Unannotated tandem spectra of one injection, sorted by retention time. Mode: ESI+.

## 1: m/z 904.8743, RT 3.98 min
peak 769.2986 5
peak 770.3008 4
peak 809.3253 4
peak 810.3289 4
peak 885.3699 33
peak 886.3728 13
peak 887.3768 43
peak 888.3796 100
peak 889.3804 3
peak 904.8760 8

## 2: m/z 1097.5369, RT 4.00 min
peak 391.2828 2
peak 767.2966 2
peak 807.3016 1
peak 885.3679 100
peak 886.3726 26
peak 902.3958 26
peak 902.8946 5
peak 903.3983 6
peak 907.3248 1
peak 908.3514 1

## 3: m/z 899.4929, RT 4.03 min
peak 639.4982 4
peak 881.5445 8
peak 885.3736 11
peak 886.3829 4
peak 889.3521 4
peak 891.3802 100
peak 892.3430 8
peak 892.3844 22
peak 892.4081 14
peak 899.4983 18

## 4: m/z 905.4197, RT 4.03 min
peak 691.2455 1
peak 768.2935 1
peak 769.2964 3
peak 770.2990 5
peak 809.3308 2
peak 810.3328 4
peak 885.3690 11
peak 886.3740 12
peak 887.3757 6
peak 888.3785 100

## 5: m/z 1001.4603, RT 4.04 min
peak 116.1450 49
peak 117.1017 47
peak 885.3431 15
peak 885.3638 38
peak 886.3425 20
peak 886.3760 40
peak 907.3138 15
peak 907.3521 100
peak 908.3699 41
peak 941.5096 10

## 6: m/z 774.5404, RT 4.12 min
peak 184.0724 67
peak 364.2589 4
peak 413.2701 3
peak 496.3015 4
peak 589.4665 4
peak 615.4879 4
peak 715.4665 4
peak 738.4996 4
peak 756.5536 100
peak 772.0624 5

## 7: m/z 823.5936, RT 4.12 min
peak 184.0724 3
peak 256.2624 2
peak 339.2912 1
peak 640.5308 10
peak 764.5215 13
peak 805.5558 4
peak 823.5917 100

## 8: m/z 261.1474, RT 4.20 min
peak 98.9755 100
peak 99.9747 38
peak 140.0013 39
peak 141.0098 18
peak 158.9981 48
peak 159.0342 25
peak 160.0007 30
peak 160.0371 30
peak 220.0668 34
peak 226.1861 19

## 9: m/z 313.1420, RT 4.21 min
peak 65.0404 4
peak 91.0554 80
peak 121.0289 3
peak 149.0217 100
peak 165.1208 1
peak 197.0806 1
peak 205.0853 30
peak 239.0672 7
peak 296.2080 3
peak 313.1426 51

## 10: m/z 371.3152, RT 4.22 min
peak 59.0636 47
peak 101.0583 15
peak 111.0432 33
peak 129.0536 81
peak 147.0647 19
peak 241.1774 18
peak 259.1914 25
peak 354.2532 9
peak 354.3482 12
peak 371.3187 100

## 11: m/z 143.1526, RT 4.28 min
peak 59.0627 13
peak 60.0462 1
peak 84.0814 7
peak 101.1088 15
peak 102.0895 2
peak 143.1534 100

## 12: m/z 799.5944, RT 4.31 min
peak 149.0226 3
peak 184.0719 4
peak 256.2633 2
peak 391.2837 9
peak 392.2876 10
peak 616.5296 12
peak 658.5186 1
peak 740.5224 12
peak 781.5570 9
peak 799.5893 100

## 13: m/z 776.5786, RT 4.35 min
peak 184.0728 13
peak 577.5170 1
peak 591.4976 1
peak 617.5008 1
peak 617.5275 1
peak 635.4503 1
peak 758.5623 12
peak 774.0947 1
peak 776.5778 100

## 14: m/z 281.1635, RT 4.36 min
peak 121.0278 3
peak 122.0318 4
peak 123.0333 3
peak 149.0226 59
peak 150.0255 88
peak 151.0275 100
peak 205.0838 3
peak 206.0882 9
peak 207.0917 19
peak 281.1646 27

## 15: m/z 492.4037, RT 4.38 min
peak 101.1082 5
peak 102.1275 100
peak 149.0204 4
peak 307.1057 5
peak 363.1760 21
peak 419.2329 16
peak 419.3628 5
peak 451.3619 4
peak 475.3031 26
peak 492.4050 66

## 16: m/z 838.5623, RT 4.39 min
peak 184.0731 5
peak 653.5420 12
peak 697.4991 2
peak 737.5323 3
peak 751.5698 3
peak 780.5736 2
peak 802.5347 1
peak 820.5189 3
peak 820.5679 2
peak 838.5543 100

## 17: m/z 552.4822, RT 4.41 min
peak 89.0583 3
peak 133.0847 3
peak 177.1092 2
peak 239.1559 3
peak 341.3473 3
peak 428.9622 2
peak 476.2393 5
peak 494.2427 8
peak 535.4614 47
peak 552.4869 100

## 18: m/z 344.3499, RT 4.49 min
peak 98.9873 6
peak 174.9873 4
peak 215.0179 3
peak 233.0367 3
peak 251.0079 5
peak 303.1406 4
peak 327.0102 12
peak 327.0770 100
peak 327.2072 6
peak 344.3514 94

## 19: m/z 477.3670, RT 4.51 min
peak 59.0626 18
peak 86.0747 3
peak 102.1291 4
peak 321.3159 4
peak 405.3415 3
peak 436.3045 3
peak 442.3595 3
peak 459.3300 3
peak 460.4393 4
peak 477.3733 100

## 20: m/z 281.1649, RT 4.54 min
peak 121.0293 3
peak 122.0313 5
peak 123.0318 3
peak 149.0230 60
peak 150.0259 80
peak 151.0279 100
peak 205.0876 4
peak 206.0918 8
peak 207.0918 17
peak 281.1644 23

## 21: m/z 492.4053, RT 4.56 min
peak 102.1276 100
peak 149.0246 3
peak 251.0501 4
peak 307.1069 11
peak 363.1736 19
peak 391.2801 7
peak 419.2385 8
peak 475.2964 24
peak 475.4669 5
peak 492.4031 76

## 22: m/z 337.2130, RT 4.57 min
peak 59.0628 100
peak 208.0945 1
peak 236.1422 2
peak 254.1492 1
peak 279.0968 4
peak 337.2135 54

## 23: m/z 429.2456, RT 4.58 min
peak 59.0622 7
peak 165.9848 2
peak 166.9855 4
peak 178.9894 1
peak 180.9974 3
peak 249.0622 3
peak 295.1920 1
peak 411.3549 3
peak 412.3634 2
peak 429.2439 100

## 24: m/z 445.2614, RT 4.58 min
peak 164.9821 22
peak 179.0000 26
peak 194.9887 9
peak 247.0664 21
peak 410.3691 20
peak 427.2462 100
peak 427.2616 63
peak 428.3779 26
peak 428.3948 17
peak 445.2645 41

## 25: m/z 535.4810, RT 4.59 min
peak 123.1193 2
peak 363.1677 2
peak 398.0453 4
peak 419.2289 2
peak 440.1328 1
peak 462.3975 7
peak 475.2859 3
peak 517.4147 2
peak 518.2161 1
peak 535.4855 100

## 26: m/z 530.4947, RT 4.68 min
peak 88.1128 100
peak 256.2639 10
peak 341.3000 21
peak 431.3915 11
peak 457.3941 14
peak 495.2982 10
peak 495.4025 64
peak 495.4435 10
peak 513.4155 10
peak 513.4484 10

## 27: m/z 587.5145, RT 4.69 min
peak 59.0619 2
peak 250.1776 11
peak 413.2515 1
peak 440.3395 2
peak 448.4017 1
peak 514.4266 6
peak 552.4356 2
peak 555.4755 1
peak 569.4976 1
peak 587.5109 100

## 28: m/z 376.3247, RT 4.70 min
peak 86.0965 6
peak 124.9985 8
peak 166.0616 2
peak 184.0719 100
peak 185.0786 3
peak 254.2472 4
peak 256.2618 93
peak 257.2683 8
peak 312.2865 5
peak 341.3045 3

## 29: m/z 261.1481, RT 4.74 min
peak 98.9762 100
peak 99.9781 31
peak 140.0011 45
peak 158.9945 24
peak 159.0265 38
peak 160.0030 46
peak 160.0399 17
peak 201.0612 36
peak 219.0898 16
peak 261.1484 44

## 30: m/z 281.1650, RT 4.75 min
peak 121.0278 4
peak 122.0304 4
peak 123.0321 5
peak 149.0222 58
peak 150.0261 59
peak 151.0275 100
peak 205.0860 3
peak 206.0858 8
peak 207.0911 16
peak 281.1633 25

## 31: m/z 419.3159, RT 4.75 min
peak 57.0724 6
peak 71.0871 15
peak 85.1021 12
peak 121.0300 2
peak 127.1476 13
peak 149.0226 77
peak 167.0335 4
peak 275.1642 19
peak 293.1730 11
peak 419.3178 100

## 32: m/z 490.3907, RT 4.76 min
peak 88.1143 4
peak 100.1124 44
peak 125.0995 5
peak 417.3482 17
peak 434.2453 7
peak 455.3191 11
peak 455.3422 24
peak 455.3803 4
peak 473.2702 7
peak 490.3958 100

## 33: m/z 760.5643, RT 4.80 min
peak 184.0719 16
peak 517.4725 3
peak 571.4747 3
peak 575.5062 2
peak 601.5162 3
peak 619.5337 6
peak 702.5025 43
peak 742.5397 1
peak 742.5808 4
peak 760.5613 100

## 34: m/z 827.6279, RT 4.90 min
peak 184.0719 3
peak 256.2622 2
peak 644.5602 12
peak 768.5515 13
peak 809.5880 4
peak 824.9880 1
peak 827.6243 100

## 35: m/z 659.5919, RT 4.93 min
peak 59.0632 42
peak 101.1107 18
peak 102.1287 100
peak 269.1311 25
peak 269.1930 20
peak 311.0317 21
peak 386.2115 18
peak 468.3703 20
peak 614.4230 45
peak 642.4547 62

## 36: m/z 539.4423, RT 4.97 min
peak 149.0955 11
peak 163.1103 4
peak 189.0918 4
peak 191.1068 18
peak 206.1188 7
peak 208.1329 9
peak 234.1131 7
peak 252.1223 19
peak 522.4156 100
peak 539.4449 56

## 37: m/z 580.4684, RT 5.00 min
peak 59.0629 8
peak 104.1073 1
peak 301.1404 44
peak 302.1432 46
peak 429.7555 1
peak 527.4735 1
peak 545.3918 2
peak 545.5096 1
peak 563.4167 2
peak 580.4674 100

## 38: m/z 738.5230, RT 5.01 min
peak 184.0711 9
peak 285.2407 6
peak 311.2577 29
peak 313.2740 33
peak 339.2850 5
peak 597.4853 5
peak 685.4808 4
peak 703.4947 7
peak 721.5012 21
peak 738.5130 100

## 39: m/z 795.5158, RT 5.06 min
peak 184.0704 2
peak 313.2735 26
peak 385.2742 15
peak 517.4720 36
peak 610.5002 2
peak 697.5232 6
peak 736.4362 2
peak 737.5145 19
peak 777.5037 3
peak 795.5242 100

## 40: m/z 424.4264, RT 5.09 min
peak 59.0630 28
peak 89.0601 10
peak 133.0847 14
peak 149.0205 7
peak 239.1486 72
peak 392.3677 8
peak 407.3174 7
peak 407.3388 44
peak 407.3847 16
peak 424.4269 100

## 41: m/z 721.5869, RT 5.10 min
peak 149.0202 1
peak 184.0715 25
peak 311.2554 1
peak 313.1362 1
peak 330.1669 1
peak 467.3589 17
peak 536.4783 4
peak 606.5535 5
peak 703.5749 8
peak 721.5829 100

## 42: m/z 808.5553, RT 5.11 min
peak 184.0725 8
peak 339.2894 2
peak 496.3410 2
peak 549.4907 1
peak 623.5041 23
peak 649.5145 6
peak 667.5280 5
peak 750.5646 29
peak 790.5491 14
peak 808.5582 100

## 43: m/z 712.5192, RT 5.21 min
peak 184.0728 11
peak 313.2726 1
peak 523.4717 100
peak 571.4694 2
peak 664.4669 1
peak 695.4851 9
peak 712.5231 72

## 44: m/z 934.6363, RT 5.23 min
peak 471.2377 5
peak 527.3011 10
peak 581.2352 5
peak 637.3024 8
peak 675.3523 5
peak 693.3649 13
peak 731.4150 8
peak 749.4224 22
peak 805.4860 7
peak 934.6398 100

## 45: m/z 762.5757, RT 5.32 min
peak 184.0726 16
peak 577.5139 1
peak 621.5457 2
peak 704.5229 100
peak 762.5748 24

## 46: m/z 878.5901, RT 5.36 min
peak 313.2721 3
peak 314.2765 2
peak 315.2779 1
peak 599.5046 15
peak 600.5030 26
peak 601.5128 100
peak 860.6196 2
peak 861.5422 23

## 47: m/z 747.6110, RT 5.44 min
peak 184.0726 28
peak 301.1399 3
peak 469.3271 5
peak 562.4965 2
peak 575.5012 31
peak 671.5679 1
peak 687.4246 1
peak 689.5588 100
peak 730.5404 2
peak 747.6027 25

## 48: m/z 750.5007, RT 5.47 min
peak 184.0725 17
peak 496.3394 1
peak 567.4421 2
peak 691.4243 2
peak 692.5217 100

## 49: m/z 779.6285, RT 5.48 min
peak 184.0729 81
peak 256.2642 12
peak 325.2781 9
peak 326.2790 11
peak 339.2946 10
peak 340.2958 12
peak 596.5665 49
peak 692.5319 100
peak 720.5566 61
peak 721.5671 11

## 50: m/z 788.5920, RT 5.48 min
peak 184.0725 14
peak 313.2735 3
peak 599.5032 41
peak 603.5295 1
peak 730.5387 100
peak 771.5153 5
peak 788.5853 25

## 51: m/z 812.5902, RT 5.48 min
peak 184.0730 13
peak 625.5180 3
peak 626.5239 4
peak 627.5266 26
peak 754.5397 100
peak 794.5884 1

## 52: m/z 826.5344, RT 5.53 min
peak 184.0725 5
peak 621.4955 1
peak 643.4672 12
peak 767.4624 12
peak 768.5436 1
peak 808.5867 15
peak 826.5432 100

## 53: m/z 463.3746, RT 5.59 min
peak 88.1121 10
peak 165.0909 26
peak 193.0847 11
peak 211.0982 7
peak 301.1435 4
peak 338.3379 9
peak 341.0192 7
peak 342.0119 4
peak 446.1172 3
peak 463.3700 100

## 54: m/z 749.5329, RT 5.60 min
peak 184.0729 5
peak 311.2577 4
peak 313.2729 32
peak 339.2907 32
peak 341.3056 6
peak 563.5002 7
peak 564.5048 61
peak 577.5294 2
peak 731.5095 2
peak 749.5235 100

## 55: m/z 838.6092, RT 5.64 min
peak 184.0725 12
peak 652.5355 1
peak 653.5405 5
peak 697.5155 1
peak 780.5532 100
peak 838.6022 26

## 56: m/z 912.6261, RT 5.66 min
peak 184.0723 9
peak 635.5394 25
peak 652.5405 1
peak 726.5631 1
peak 781.5484 2
peak 836.6035 1
peak 854.5687 100
peak 895.5740 11
peak 912.6254 42

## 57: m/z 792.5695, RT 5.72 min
peak 184.0730 9
peak 337.2762 2
peak 339.2892 100
peak 341.3072 2
peak 603.5355 3
peak 705.5782 3
peak 739.5262 2
peak 757.5376 7
peak 775.5450 25
peak 792.5602 69

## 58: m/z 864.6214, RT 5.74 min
peak 184.0733 11
peak 804.5113 1
peak 806.5693 100
peak 807.5447 1
peak 846.6439 2

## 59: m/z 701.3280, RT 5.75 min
peak 184.0694 100
peak 560.4750 57

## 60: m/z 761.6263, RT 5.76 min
peak 184.0729 25
peak 576.5043 3
peak 703.5742 100
peak 761.6254 15

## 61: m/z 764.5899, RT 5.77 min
peak 184.0726 16
peak 579.5273 4
peak 623.5015 1
peak 706.5386 100
peak 764.5857 25

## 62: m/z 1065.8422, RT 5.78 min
peak 184.0730 13
peak 542.4876 3
peak 666.4832 10
peak 666.5205 1
peak 667.4874 2
peak 703.5714 100
peak 704.5823 20
peak 725.5573 60
peak 726.5560 10
peak 1065.8495 19

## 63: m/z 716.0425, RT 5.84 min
peak 184.0723 100
peak 185.0755 4
peak 574.4849 8
peak 575.4956 15
peak 666.4791 10
peak 703.5677 11
peak 706.5358 66
peak 707.5404 75
peak 708.5398 46
peak 716.0425 6

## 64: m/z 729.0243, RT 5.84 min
peak 146.9809 20
peak 184.0717 22
peak 523.4743 16
peak 524.4727 23
peak 545.4521 28
peak 546.4559 55
peak 669.4488 34
peak 670.4473 100
peak 729.0181 8

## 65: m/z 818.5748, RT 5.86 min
peak 184.0721 16
peak 337.2747 1
peak 339.2883 16
peak 363.2870 1
peak 365.3046 18
peak 367.3223 1
peak 629.5455 2
peak 783.5447 2
peak 801.5637 9
peak 818.5710 100

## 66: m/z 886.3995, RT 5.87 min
peak 341.1297 3
peak 395.2365 5
peak 459.2083 3
peak 633.2155 7
peak 673.2470 6
peak 751.2931 13
peak 791.3254 8
peak 869.3707 100
peak 870.3710 13
peak 886.3973 9

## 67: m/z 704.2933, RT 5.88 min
peak 124.9989 2
peak 184.0726 100
peak 185.0759 21
peak 686.5658 5
peak 702.3339 2

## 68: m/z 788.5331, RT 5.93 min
peak 184.0731 1
peak 265.2544 1
peak 339.2905 1
peak 361.2708 3
peak 603.5338 95
peak 647.5025 45
peak 730.5415 1
peak 788.5354 100

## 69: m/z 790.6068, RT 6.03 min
peak 184.0727 15
peak 369.3507 1
peak 603.5338 3
peak 604.5377 4
peak 605.5425 22
peak 649.5197 13
peak 732.5537 100
peak 733.5549 1

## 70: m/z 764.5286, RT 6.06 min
peak 184.0721 17
peak 337.2739 3
peak 339.2892 3
peak 577.5200 4
peak 578.5203 6
peak 579.5257 39
peak 623.5037 100
peak 706.5457 2
peak 706.5923 1

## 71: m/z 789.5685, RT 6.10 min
peak 603.5309 12
peak 604.5374 100

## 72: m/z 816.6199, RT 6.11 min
peak 184.0719 15
peak 341.3038 3
peak 627.5341 44
peak 629.5359 2
peak 631.5508 3
peak 758.5680 100
peak 759.5732 1
peak 783.5759 2
peak 799.5407 2
peak 799.5713 1

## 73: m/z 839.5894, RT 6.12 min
peak 653.5513 12
peak 654.5536 100
peak 655.5573 1
peak 782.5742 1

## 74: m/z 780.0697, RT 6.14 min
peak 146.9807 8
peak 184.0726 24
peak 575.5043 18
peak 591.5342 22
peak 597.4850 74
peak 721.4771 100
peak 722.5699 7
peak 758.5690 23
peak 759.5676 37
peak 760.5734 19

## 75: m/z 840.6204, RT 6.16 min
peak 184.0731 12
peak 653.5519 9
peak 654.5540 14
peak 655.5582 72
peak 699.5340 1
peak 782.5709 100
peak 783.5742 2

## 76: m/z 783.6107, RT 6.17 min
peak 86.0973 3
peak 124.9995 8
peak 184.0723 100
peak 185.0749 42
peak 496.3367 3
peak 497.3438 3
peak 781.0726 12

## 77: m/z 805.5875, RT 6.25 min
peak 184.0722 21
peak 185.0752 2
peak 622.4905 4
peak 746.4819 3
peak 746.5708 8
peak 747.5731 100
peak 784.5859 11
peak 785.5916 11
peak 786.5903 2
peak 805.5877 66

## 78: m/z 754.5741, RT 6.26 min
peak 184.0723 14
peak 313.2754 2
peak 549.4909 1
peak 571.4625 1
peak 599.5019 20
peak 613.5132 5
peak 695.4557 2
peak 737.5629 1
peak 746.5701 5
peak 754.5660 100

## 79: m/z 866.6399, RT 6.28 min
peak 184.0724 11
peak 606.5529 1
peak 681.5723 5
peak 808.5854 100
peak 809.5884 1
peak 866.6340 34

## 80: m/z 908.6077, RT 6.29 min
peak 184.0717 10
peak 341.3060 2
peak 342.3128 1
peak 629.5480 9
peak 630.5521 22
peak 631.5556 60
peak 808.5824 11
peak 848.5151 1
peak 891.5898 16
peak 908.6139 100

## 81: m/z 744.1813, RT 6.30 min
peak 184.0730 20
peak 185.0749 4
peak 314.2802 4
peak 315.2797 6
peak 316.2781 3
peak 575.5041 27
peak 600.5081 8
peak 601.5106 40
peak 602.5146 30
peak 603.5148 100

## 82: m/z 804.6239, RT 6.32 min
peak 184.0724 14
peak 746.5687 100
peak 804.6141 28

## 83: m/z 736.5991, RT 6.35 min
peak 184.0727 100
peak 185.0761 32
peak 186.0761 12
peak 350.2444 31
peak 361.2731 17
peak 376.2613 12
peak 387.2889 88
peak 510.3015 7
peak 551.5009 30
peak 595.5073 31

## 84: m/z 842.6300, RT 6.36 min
peak 184.0728 17
peak 655.5626 1
peak 656.5673 2
peak 657.5709 10
peak 784.5852 64
peak 785.5882 1
peak 842.6250 100

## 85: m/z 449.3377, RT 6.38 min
peak 59.0626 53
peak 449.3367 100

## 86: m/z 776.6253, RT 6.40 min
peak 184.0729 17
peak 185.0764 2
peak 387.2890 2
peak 388.2930 3
peak 389.2999 2
peak 577.5185 2
peak 591.5342 81
peak 607.5092 5
peak 635.5374 11
peak 718.5732 100

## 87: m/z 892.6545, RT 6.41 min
peak 184.0732 12
peak 605.5563 1
peak 606.5370 1
peak 632.5737 6
peak 734.5637 3
peak 754.0565 1
peak 792.5734 1
peak 809.6016 3
peak 832.5403 9
peak 834.5983 100

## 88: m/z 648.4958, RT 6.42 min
peak 211.2038 3
peak 229.2196 3
peak 257.2055 3
peak 266.2833 4
peak 285.2397 44
peak 336.2220 3
peak 364.2668 20
peak 392.2925 6
peak 507.4767 14
peak 648.4972 100

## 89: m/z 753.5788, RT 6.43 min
peak 478.3304 51
peak 551.5038 14
peak 570.5189 29
peak 579.5314 18
peak 580.5330 20
peak 581.5408 100
peak 612.5126 13
peak 625.4234 11
peak 694.5150 58
peak 734.5665 14

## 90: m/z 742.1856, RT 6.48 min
peak 184.0728 17
peak 601.5193 100
peak 734.5704 1

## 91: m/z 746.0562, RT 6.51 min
peak 125.0002 2
peak 184.0722 100
peak 185.0752 16
peak 186.0763 5
peak 697.4745 3
peak 734.5683 12
peak 735.5712 13
peak 736.5811 2
peak 744.1909 2
peak 746.0597 4

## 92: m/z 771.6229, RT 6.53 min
peak 184.0727 63
peak 185.0761 15
peak 186.0759 9
peak 599.5021 10
peak 630.5483 4
peak 723.4933 15
peak 724.4987 4
peak 728.4644 8
peak 760.5818 100
peak 761.5874 31

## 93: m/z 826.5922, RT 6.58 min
peak 184.0743 3
peak 361.2699 1
peak 627.5317 10
peak 641.5526 18
peak 685.5759 23
peak 725.5363 5
peak 766.5864 3
peak 768.5854 14
peak 810.5924 2
peak 826.5872 100

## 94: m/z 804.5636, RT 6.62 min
peak 184.0732 58
peak 577.5125 8
peak 605.5494 100
peak 619.5645 26
peak 629.5358 4
peak 663.5356 98
peak 745.5266 4
peak 746.5762 12
peak 746.6166 4
peak 760.5748 13

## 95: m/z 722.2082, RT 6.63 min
peak 184.0741 65
peak 185.0761 21
peak 359.2553 29
peak 361.2834 33
peak 537.4748 13
peak 559.5049 14
peak 581.5065 42
peak 581.5270 14
peak 607.5642 33
peak 679.4661 100

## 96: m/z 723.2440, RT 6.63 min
peak 180.0484 15
peak 361.2737 95
peak 364.2675 69
peak 466.2471 12
peak 466.2726 100
peak 538.5256 13
peak 565.4985 18
peak 583.5120 66
peak 680.4703 32
peak 706.4916 15

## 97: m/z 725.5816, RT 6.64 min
peak 203.1799 8
peak 266.2851 8
peak 361.2740 89
peak 362.2779 100
peak 364.2615 83
peak 365.2653 71
peak 484.2834 10
peak 485.2870 17
peak 584.5126 73
peak 707.5213 14

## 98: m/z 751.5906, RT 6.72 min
peak 361.2731 91
peak 362.2768 100
peak 364.2604 25
peak 365.2643 20
peak 387.2891 46
peak 388.2929 59
peak 390.2760 79
peak 391.2800 74
peak 610.5256 100
peak 733.5334 16

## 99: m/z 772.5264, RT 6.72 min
peak 164.0073 1
peak 184.0723 7
peak 185.0755 1
peak 463.2219 1
peak 603.5314 2
peak 629.5432 2
peak 630.5426 1
peak 631.5178 10
peak 729.4812 12
peak 772.5314 100

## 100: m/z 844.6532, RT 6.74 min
peak 184.0726 12
peak 786.5997 100
peak 787.6036 3
peak 844.6462 27

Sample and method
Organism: Mus musculus
Sample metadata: treatment: BSA (control); genotype: wild type; method: QTOF positive mode; material: macrophages
Dataset: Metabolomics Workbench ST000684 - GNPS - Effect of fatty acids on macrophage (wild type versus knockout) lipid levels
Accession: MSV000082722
